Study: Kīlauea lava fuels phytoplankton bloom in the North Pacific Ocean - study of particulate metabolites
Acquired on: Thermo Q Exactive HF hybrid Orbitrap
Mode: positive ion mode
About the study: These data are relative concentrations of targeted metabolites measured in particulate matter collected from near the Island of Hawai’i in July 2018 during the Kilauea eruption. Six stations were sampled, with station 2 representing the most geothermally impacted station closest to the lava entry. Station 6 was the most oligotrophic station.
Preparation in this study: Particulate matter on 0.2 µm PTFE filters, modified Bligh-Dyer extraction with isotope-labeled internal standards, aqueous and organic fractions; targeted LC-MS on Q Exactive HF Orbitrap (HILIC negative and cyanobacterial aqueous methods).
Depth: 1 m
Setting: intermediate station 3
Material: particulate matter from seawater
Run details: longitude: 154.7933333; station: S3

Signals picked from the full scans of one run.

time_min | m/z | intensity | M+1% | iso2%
0.71 | 262.9156 | 3.0e6 | - | -
0.71 | 402.8245 | 2.8e6 | - | -
0.71 | 448.7573 | 2.8e6 | - | -
0.71 | 370.8012 | 2.7e6 | - | -
0.71 | 460.7831 | 2.7e6 | - | -
0.71 | 452.7514 | 2.7e6 | - | -
0.71 | 312.8425 | 2.7e6 | - | -
0.71 | 310.8454 | 2.5e6 | - | -
0.71 | 184.0945 | 2.4e6 | - | -
0.71 | 148.9353 | 2.2e6 | - | -
0.71 | 518.7420 | 2.1e6 | - | -
0.71 | 458.7860 | 2.0e6 | - | -
0.71 | 344.8658 | 2.0e6 | - | -
0.71 | 158.0403 | 1.9e6 | - | -
0.71 | 320.8743 | 1.9e6 | - | -
0.71 | 368.8042 | 1.9e6 | - | -
0.71 | 506.7162 | 1.7e6 | - | -
0.71 | 157.1700 | 1.7e6 | - | -
0.71 | 232.8966 | 1.6e6 | - | -
0.71 | 576.7007 | 1.6e6 | - | -
0.71 | 380.8300 | 1.6e6 | - | -
0.71 | 204.9570 | 1.6e6 | - | -
0.71 | 336.8339 | 1.5e6 | - | -
0.71 | 438.7887 | 1.5e6 | - | -
0.71 | 322.8714 | 1.4e6 | - | -
0.71 | 516.7449 | 1.3e6 | - | -
0.71 | 436.7916 | 1.3e6 | - | -
0.71 | 278.8932 | 1.3e6 | - | -
0.71 | 520.7391 | 1.3e6 | - | -
0.71 | 578.6976 | 1.3e6 | - | -
0.71 | 410.8562 | 1.2e6 | - | -
0.71 | 634.6593 | 1.2e6 | - | -
0.71 | 496.7473 | 1.2e6 | - | -
0.71 | 284.9101 | 1.2e6 | - | -
0.71 | 528.7709 | 1.2e6 | - | -
0.71 | 462.7803 | 1.1e6 | - | -
0.71 | 554.7062 | 1.1e6 | - | -
0.71 | 636.6562 | 1.1e6 | - | -
0.71 | 512.7073 | 1.0e6 | - | -
0.71 | 330.9029 | 9.9e5 | - | -
0.71 | 556.7032 | 9.5e5 | - | -
0.71 | 194.9282 | 9.4e5 | - | -
0.71 | 586.7295 | 9.4e5 | - | -
0.71 | 140.0682 | 6.3e7 | 5 | -
0.71 | 236.0716 | 5.3e6 | 10 | -
0.71 | 226.9514 | 5.0e6 | - | -
0.71 | 247.1652 | 3.8e6 | - | -
0.71 | 157.0294 | 3.5e6 | - | -
0.71 | 378.8329 | 1.4e6 | - | -
0.71 | 137.0631 | 1.1e6 | - | -
0.71 | 352.8975 | 1.1e6 | - | -
0.71 | 498.7445 | 9.7e5 | - | -
0.72 | 104.1074 | 5.9e7 | 6 | -
0.72 | 154.0838 | 3.6e6 | - | -
0.72 | 122.0715 | 1.1e6 | - | -
0.72 | 135.0474 | 1.3e8 | 6 | 5
0.72 | 132.1020 | 3.2e7 | - | -
0.72 | 269.1252 | 3.8e6 | - | -
0.72 | 121.0684 | 2.5e6 | - | -
0.72 | 136.0469 | 1.0e6 | - | -
0.73 | 98.0581 | 8.0e6 | - | -
0.73 | 176.1281 | 3.0e6 | - | -
0.73 | 116.0709 | 2.4e6 | - | -
0.73 | 193.1547 | 2.1e6 | - | -
0.73 | 236.1493 | 1.3e6 | - | -
0.73 | 193.0530 | 9.7e5 | - | -
0.73 | 151.1441 | 1.5e7 | 6 | -
0.73 | 179.0736 | 1.4e7 | 7 | 4
0.73 | 162.1125 | 7.4e6 | 7 | -
0.74 | 143.0815 | 2.6e6 | - | -
0.74 | 165.0580 | 2.6e6 | - | -
0.74 | 145.0608 | 2.4e6 | - | -
0.74 | 133.1054 | 2.0e6 | - | -
0.74 | 280.8378 | 1.5e6 | - | -
0.74 | 160.0968 | 1.1e6 | - | -
0.74 | 118.0865 | 9.8e7 | 6 | -
0.74 | 211.0802 | 3.6e6 | - | -
0.74 | 126.1366 | 3.2e6 | - | -
0.74 | 526.6169 | 1.2e6 | - | -
0.75 | 125.9864 | 5.0e6 | - | -
0.75 | 147.0474 | 1.1e6 | - | -
0.75 | 134.0813 | 1.4e6 | - | -
0.75 | 347.1449 | 1.3e6 | - | -
0.75 | 94.5459 | 1.1e6 | - | -
0.76 | 146.1175 | 3.2e7 | 8 | -
0.76 | 245.1133 | 3.3e6 | 9 | -
0.76 | 158.1037 | 9.1e5 | - | -
0.76 | 175.1077 | 9.1e5 | - | -
0.76 | 164.0669 | 4.0e6 | - | -
0.76 | 246.0973 | 3.4e6 | - | -
0.76 | 353.0556 | 2.5e6 | 9 | -
0.76 | 95.0443 | 1.4e6 | - | -
0.76 | 145.1053 | 1.3e6 | - | -
0.76 | 289.1394 | 1.2e6 | 15 | -
0.76 | 206.1388 | 1.1e6 | - | -
0.76 | 291.1050 | 1.1e6 | - | -
0.77 | 123.0405 | 2.4e7 | 14 | 16
0.77 | 94.0456 | 7.3e6 | - | -
0.77 | 141.0509 | 5.8e6 | - | -
0.77 | 100.0248 | 4.3e6 | - | -
